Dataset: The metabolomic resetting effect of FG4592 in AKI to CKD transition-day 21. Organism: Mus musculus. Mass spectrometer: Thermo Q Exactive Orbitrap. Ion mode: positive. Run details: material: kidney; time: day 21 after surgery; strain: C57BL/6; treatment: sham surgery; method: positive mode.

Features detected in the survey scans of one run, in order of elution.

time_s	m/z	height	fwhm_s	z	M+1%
45	160.0	1.3e6	17	-	-
45	136.1	1.2e6	29	-	-
45	129.1	7.4e5	16	-	-
45	167.1	7.2e5	14	-	-
45	224.1	5.0e5	9	-	-
45	221.1	3.1e5	16	-	-
45	127.1	2.0e5	20	-	-
46	171.1	2.5e6	7	1	8
46	177.0	1.3e6	36	-	-
46	130.1	1.2e6	13	-	-
46	111.1	1.0e6	26	1	11
46	138.1	8.3e5	6	-	-
46	119.1	5.4e5	9	-	-
46	99.0	5.4e5	33	-	-
46	237.2	4.4e5	16	-	-
46	128.0	3.9e5	13	-	-
46	137.1	3.4e5	16	-	-
46	135.0	3.1e5	22	-	-
46	163.1	1.8e5	24	-	-
48	205.1	2.8e6	9	1	14
48	143.0	1.7e6	13	-	-
48	127.1	1.4e6	10	-	-
48	114.1	9.3e5	44	-	-
48	167.1	9.0e5	6	-	-
48	301.1	7.6e5	39	-	-
48	160.1	6.4e5	39	-	-
48	125.1	5.0e5	25	-	-
48	154.1	4.6e5	30	-	-
48	162.1	2.5e5	13	-	-
48	185.0	2.4e5	6	-	-
48	140.0	2.2e5	46	-	-
49	124.0	1.3e6	37	-	-
49	123.1	1.1e6	20	-	-
49	158.1	5.0e5	11	-	-
49	155.1	3.8e5	19	-	-
49	135.1	3.2e5	12	-	-
49	134.1	2.8e5	13	-	-
51	132.1	2.6e6	12	-	-
51	171.1	2.2e6	6	1	15
51	137.0	1.8e6	6	-	-
51	194.1	9.8e5	12	-	-
51	138.1	7.7e5	9	-	-
51	167.1	7.1e5	6	-	-
51	152.1	4.8e5	15	-	-
51	180.1	4.7e5	44	-	-
51	211.1	2.4e5	39	-	-
52	128.1	2.3e6	20	-	-
52	391.3	8.7e5	45	-	-
52	153.1	4.2e5	33	-	-
54	180.1	2.0e5	9	-	-
55	126.1	1.1e6	9	-	-
55	199.2	1.1e6	36	-	-
55	83.1	3.9e5	9	-	-
55	93.1	3.6e5	39	-	-
55	182.1	2.1e5	10	-	-
55	137.1	2.0e5	12	-	-
55	133.1	1.8e5	16	-	-
56	171.1	2.5e6	7	-	-
56	130.1	9.1e5	20	-	-
56	136.0	5.0e5	30	-	-
56	112.1	4.0e5	25	-	-
56	115.1	2.6e5	26	-	-
56	168.1	2.5e5	15	-	-
56	436.3	2.4e5	35	-	-
56	174.1	2.3e5	27	-	-
56	117.1	2.1e5	19	-	-
58	205.1	2.8e6	25	-	-
58	102.1	2.0e6	7	-	-
58	138.1	6.8e5	12	-	-
58	158.1	6.5e5	21	-	-
58	99.1	4.0e5	33	-	-
59	137.0	1.9e6	24	-	-
59	143.0	1.4e6	10	-	-
59	160.0	1.2e6	6	-	-
59	126.1	1.1e6	13	-	-
59	98.1	4.7e5	18	-	-
59	107.1	3.9e5	4	-	-
59	139.0	3.4e5	13	-	-
59	156.1	2.8e5	6	-	-
59	135.1	2.8e5	26	-	-
61	127.1	1.3e6	23	-	-
61	166.1	2.6e5	20	-	-
61	174.1	1.9e5	45	-	-
62	194.1	7.6e5	9	-	-
62	167.1	4.3e5	5	-	-
62	117.1	2.2e5	13	-	-
64	144.1	1.4e6	23	1	9
64	144.1	1.1e6	18	1	11
64	115.1	7.7e5	6	-	-
64	104.1	6.3e5	28	-	-
65	146.2	2.7e6	4	1	8
65	171.1	2.2e6	15	-	-
65	119.1	5.1e5	13	-	-
65	112.1	3.0e5	12	-	-
67	115.0	8.7e5	8	-	-
67	120.0	5.0e5	8	1	15
67	173.0	2.8e5	10	-	-
67	135.0	2.2e5	19	-	-
68	141.0	6.6e5	5	-	-
68	144.0	5.9e5	8	-	-
